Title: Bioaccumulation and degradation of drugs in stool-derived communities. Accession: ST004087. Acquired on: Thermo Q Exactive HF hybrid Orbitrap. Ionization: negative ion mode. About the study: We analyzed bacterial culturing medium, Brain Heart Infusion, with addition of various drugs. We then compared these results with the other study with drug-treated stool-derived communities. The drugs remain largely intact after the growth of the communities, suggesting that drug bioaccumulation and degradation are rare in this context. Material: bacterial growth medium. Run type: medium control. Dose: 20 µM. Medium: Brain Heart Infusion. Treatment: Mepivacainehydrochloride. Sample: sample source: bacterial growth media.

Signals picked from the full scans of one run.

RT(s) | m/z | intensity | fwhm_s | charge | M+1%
54 | 263.104 | 5.6e5 | 7 | - | -
54 | 206.944 | 2.8e5 | 2 | - | -
54 | 169.098 | 2.4e5 | 5 | - | -
54 | 168.066 | 1.9e5 | 10 | - | -
54 | 181.061 | 1.7e5 | 10 | - | -
54 | 169.014 | 1.7e5 | 3 | - | -
54 | 162.982 | 1.4e5 | 5 | - | -
54 | 260.104 | 1.1e6 | 6 | - | -
54 | 286.141 | 8.9e5 | 4 | 1 | 14
54 | 482.262 | 8.9e5 | 4 | - | -
54 | 219.077 | 5.2e5 | 7 | - | -
54 | 60.280 | 5.0e5 | 5 | - | -
54 | 197.129 | 4.8e5 | 4 | - | -
54 | 514.231 | 4.7e5 | 4 | - | -
54 | 242.117 | 4.1e5 | 5 | - | -
54 | 204.087 | 2.1e5 | 4 | - | -
54 | 478.220 | 1.4e5 | 3 | - | -
55 | 505.230 | 8.1e5 | 4 | 1 | 26
55 | 60.279 | 5.0e5 | 5 | - | -
55 | 386.113 | 4.5e5 | 3 | - | -
55 | 171.946 | 4.1e5 | 3 | - | -
55 | 386.157 | 2.9e5 | 5 | - | -
55 | 264.037 | 1.9e5 | 3 | - | -
55 | 779.293 | 1.5e5 | 2 | - | -
55 | 198.077 | 1.4e6 | 4 | 1 | 7
55 | 186.040 | 9.7e5 | 8 | - | -
55 | 157.011 | 4.4e5 | 3 | - | -
55 | 385.070 | 4.3e5 | 3 | - | -
55 | 140.035 | 4.1e5 | 9 | - | -
55 | 271.095 | 4.1e5 | 4 | - | -
55 | 147.063 | 3.9e5 | 5 | - | -
55 | 298.177 | 2.3e5 | 10 | - | -
55 | 161.026 | 2.2e5 | 4 | - | -
55 | 517.231 | 2.1e5 | 3 | - | -
55 | 596.331 | 2.1e5 | 3 | - | -
55 | 477.246 | 1.9e5 | 4 | - | -
55 | 444.199 | 1.8e5 | 3 | - | -
55 | 537.166 | 1.6e5 | 5 | - | -
55 | 173.002 | 1.4e5 | 5 | - | -
55 | 235.072 | 1.4e5 | 4 | - | -
